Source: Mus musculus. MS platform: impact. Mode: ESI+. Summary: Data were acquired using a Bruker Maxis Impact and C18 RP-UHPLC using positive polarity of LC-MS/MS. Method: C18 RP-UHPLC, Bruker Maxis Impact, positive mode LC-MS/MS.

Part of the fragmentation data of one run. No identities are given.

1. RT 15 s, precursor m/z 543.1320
112.894 5
114.892 6
156.043 5
180.904 10
196.876 8
201.933 49
203.052 3
203.934 3
212.851 11
243.944 10
245.952 3
254.860 3
258.111 3
280.093 3
296.063 6
348.014 5
363.987 48
364.989 5
365.104 57
365.983 9
366.109 4
366.957 3
408.008 4
543.132 100

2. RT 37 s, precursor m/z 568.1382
130.050 13
131.047 8
136.039 13
140.017 7
142.030 6
168.012 5
170.026 13
177.033 100
178.035 8
179.031 5
181.060 3
185.042 3
211.021 4
211.073 3
215.049 7
231.043 60
232.046 9
235.021 20
243.042 36
244.046 5
245.059 26
271.022 5
288.065 11
306.075 12
421.086 24
422.090 4
475.095 11
550.127 9

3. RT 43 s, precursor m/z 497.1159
84.045 2
130.049 8
131.045 3
136.062 100
137.064 7
142.087 4
159.059 3
175.054 3
177.032 17
184.097 5
185.039 2
209.005 2
231.044 6
243.042 2
259.112 3
261.126 9
288.064 2
292.089 3
293.098 9
306.077 2
334.126 4
335.085 3
341.093 2
348.070 14
349.071 2
428.036 7
437.152 15
438.156 4

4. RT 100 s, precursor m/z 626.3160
125.989 1
155.080 3
274.139 3
291.937 1
329.957 1
331.954 3
335.171 2
393.974 2
394.976 1
413.979 2
414.978 2
416.965 2
455.987 2
456.988 1
457.980 1
475.995 1
476.996 3
477.985 3
478.996 3
540.010 3
541.008 14
542.010 3
559.017 5
560.011 1
622.032 7
623.032 100
624.033 27
626.310 4

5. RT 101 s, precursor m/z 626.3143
274.143 2
353.175 1
393.977 2
394.972 2
395.970 1
413.974 1
414.976 2
415.971 1
416.973 1
456.992 1
475.991 2
476.992 1
477.996 2
478.991 4
540.006 3
541.009 12
542.010 3
558.016 1
559.014 4
560.015 2
622.026 7
623.031 100
624.032 27
626.318 2

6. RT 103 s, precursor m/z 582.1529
130.049 9
147.059 30
149.074 10
177.033 57
181.049 9
199.074 6
231.044 50
232.050 7
235.024 10
243.042 9
245.058 10
254.062 9
288.066 10
293.098 8
296.075 9
306.077 6
308.071 9
325.100 100
326.104 10
379.108 16
391.115 7
421.081 11
436.130 8
437.151 17
454.143 28
455.150 6
509.168 10
566.199 24

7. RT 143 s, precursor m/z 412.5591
136.061 100
136.932 14
137.061 5
154.942 5
173.011 4
281.044 3
299.049 6
317.058 8
335.069 8
341.061 6
355.073 3
359.066 5
379.013 12
380.013 4
397.026 14

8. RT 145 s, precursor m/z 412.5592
97.027 4
119.035 4
136.061 100
136.930 11
137.060 7
154.941 9
178.941 4
196.951 3
214.100 5
299.047 10
317.058 6
323.045 3
335.068 9
341.050 6
359.069 6
360.999 4
379.012 12
397.021 16

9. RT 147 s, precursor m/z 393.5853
97.028 4
98.985 4
136.061 100
137.061 3
148.062 3
149.024 3
172.086 3
173.072 3
175.085 3
178.074 7
185.108 3
198.063 3
209.106 3
216.077 5
224.119 3
226.104 3
232.085 5
243.088 14
250.094 3
252.113 3
254.128 3
285.100 3
334.097 6
341.125 13
342.129 5
348.078 3
359.138 6
360.138 3

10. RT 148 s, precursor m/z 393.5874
136.062 100
137.062 8
149.024 10
172.085 6
178.076 3
214.077 4
232.085 5
243.090 11
244.087 3
297.095 4
341.125 9
348.072 4
359.139 4
377.149 3

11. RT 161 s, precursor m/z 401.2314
84.046 7
84.082 28
86.097 13
102.056 13
114.058 5
129.102 100
133.059 4
155.082 3
156.102 5
182.057 3
185.129 3
196.104 3
199.068 6
201.122 15
212.140 6
214.120 3
217.081 7
226.124 3
227.068 3
230.151 13
242.187 3
243.092 3
244.129 5
245.073 5
261.156 8
343.236 5
358.243 5
370.283 3

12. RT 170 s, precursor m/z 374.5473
99.042 1
129.101 1
136.077 1
163.089 1
170.069 1
172.087 22
173.091 2
175.088 2
190.099 1
198.066 10
198.103 1
200.082 8
216.076 11
217.082 2
243.088 100
244.091 11
341.129 1
359.135 7

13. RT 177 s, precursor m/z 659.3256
70.068 4
84.082 4
129.102 4
133.061 12
136.074 8
169.099 4
181.063 4
199.071 4
200.143 4
213.087 8
230.113 100
231.114 17
256.088 7
259.105 6
274.103 4
388.149 6
398.203 8
400.212 3
459.182 8
460.184 4
570.252 3

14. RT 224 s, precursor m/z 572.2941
70.066 14
84.082 11
120.081 100
121.083 9
129.102 62
171.113 15
181.096 12
183.149 7
195.113 7
198.124 7
199.110 13
216.096 10
221.126 13
226.118 18
226.153 21
244.129 11
249.124 15
276.169 11
277.120 10
314.135 15
328.162 10
331.161 41
332.163 10
376.182 7
391.201 7
474.280 7
502.266 9
506.227 7

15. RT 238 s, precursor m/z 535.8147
89.059 35
124.081 45
133.083 100
144.076 72
148.005 94
177.110 56
462.265 36

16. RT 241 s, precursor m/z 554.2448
133.089 7
500.217 7
518.224 19
536.238 32
537.240 10
554.247 100

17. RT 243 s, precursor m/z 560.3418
89.061 70
102.067 54
126.022 50
133.089 77
506.229 40
524.254 60
557.249 88
558.236 100

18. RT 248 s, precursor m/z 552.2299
148.004 6
411.253 6
412.260 1
500.241 2
516.209 2
518.261 3
534.215 9
535.215 3
552.231 100

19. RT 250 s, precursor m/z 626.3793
133.083 2
331.954 1
351.960 1
393.978 1
394.976 2
413.976 1
415.978 1
416.964 1
455.983 1
456.986 1
475.996 1
477.000 1
478.993 3
479.980 1
540.006 2
541.007 12
542.006 2
558.012 2
559.017 4
560.021 2
622.028 4
623.032 100
624.033 25

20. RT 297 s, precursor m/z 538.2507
502.228 16
503.233 4
520.238 20
521.238 7
538.251 100

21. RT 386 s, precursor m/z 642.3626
122.059 9
140.072 9
152.073 19
188.093 42
189.098 7
206.101 16
220.040 11
339.290 100
340.293 16
341.298 7
455.188 6
473.196 8
540.304 9
558.319 46
559.325 18
570.325 7
606.340 20

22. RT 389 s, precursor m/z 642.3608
106.066 4
110.060 3
122.059 10
140.072 4
152.071 11
170.082 3
188.092 34
206.100 6
220.041 7
276.067 4
294.076 9
339.292 100
340.293 26
540.310 15
541.315 6
558.322 41
559.325 14
588.325 4
589.337 3
606.346 5

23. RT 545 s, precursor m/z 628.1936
73.047 9
149.044 9
223.064 72
224.067 22
225.044 20
226.045 7
267.002 18
268.000 7
281.050 32
282.052 12
283.051 8
285.011 32
286.010 8
297.081 9
299.061 47
300.063 11
301.062 11
341.016 8
342.016 8
355.070 100
356.069 34
357.071 40
359.031 33
371.100 32
372.105 7
373.080 7
429.086 10
625.042 8
